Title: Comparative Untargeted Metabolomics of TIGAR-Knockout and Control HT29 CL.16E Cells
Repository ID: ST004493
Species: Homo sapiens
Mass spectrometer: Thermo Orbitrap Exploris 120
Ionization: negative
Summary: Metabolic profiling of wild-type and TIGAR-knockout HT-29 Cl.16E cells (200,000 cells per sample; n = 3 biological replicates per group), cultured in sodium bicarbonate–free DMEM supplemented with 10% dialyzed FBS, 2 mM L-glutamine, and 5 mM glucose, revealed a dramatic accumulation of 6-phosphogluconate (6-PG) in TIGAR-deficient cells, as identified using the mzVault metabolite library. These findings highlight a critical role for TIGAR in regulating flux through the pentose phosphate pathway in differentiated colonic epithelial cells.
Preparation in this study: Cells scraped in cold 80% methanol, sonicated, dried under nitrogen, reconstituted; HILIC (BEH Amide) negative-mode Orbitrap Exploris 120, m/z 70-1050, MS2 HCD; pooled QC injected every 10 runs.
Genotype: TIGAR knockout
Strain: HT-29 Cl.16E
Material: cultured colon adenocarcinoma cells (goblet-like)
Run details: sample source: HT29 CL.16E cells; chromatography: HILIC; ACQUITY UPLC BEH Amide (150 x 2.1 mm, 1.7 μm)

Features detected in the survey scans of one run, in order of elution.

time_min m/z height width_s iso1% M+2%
3.64 115.010 2.0e6 1 - -
3.64 328.024 2.0e6 1 - -
3.64 316.121 1.9e6 1 - -
3.64 186.046 1.8e6 1 - -
3.64 130.051 1.8e6 2 - -
3.64 134.865 1.6e6 1 - -
3.64 229.002 1.5e6 2 - -
3.64 209.057 1.5e6 2 - -
3.64 331.038 1.3e6 2 - -
3.64 231.099 1.3e6 1 - -
3.64 116.035 1.3e6 2 - -
3.64 328.151 1.3e6 2 - -
3.64 132.012 1.2e6 2 - -
3.64 85.029 1.2e6 4 - -
3.64 169.025 1.2e6 2 - -
3.64 85.041 1.1e6 2 - -
3.64 165.067 1.1e6 3 - -
3.64 292.005 9.7e5 1 - -
3.64 170.046 9.5e5 2 - -
3.64 533.065 9.1e5 2 - -
3.64 186.077 9.0e5 2 - -
3.64 458.081 8.7e5 2 - -
3.64 136.892 8.6e5 2 - -
3.64 196.025 8.4e5 1 - -
3.64 369.177 7.8e5 1 - -
3.64 134.866 7.3e5 2 - -
3.64 235.039 7.2e5 2 - -
3.64 195.044 6.6e5 1 - -
3.64 199.037 6.3e5 2 - -
3.64 441.075 6.2e5 1 - -
3.64 343.007 6.1e5 2 - -
3.64 209.024 6.0e5 2 - -
3.64 262.050 6.0e5 2 - -
3.64 100.023 5.0e5 2 - -
3.64 178.051 5.0e5 3 - -
3.64 86.025 5.7e6 2 - -
3.64 95.976 3.4e6 2 - -
3.64 129.031 3.0e6 2 - -
3.64 134.895 2.9e6 2 - -
3.64 323.019 2.7e6 2 18 -
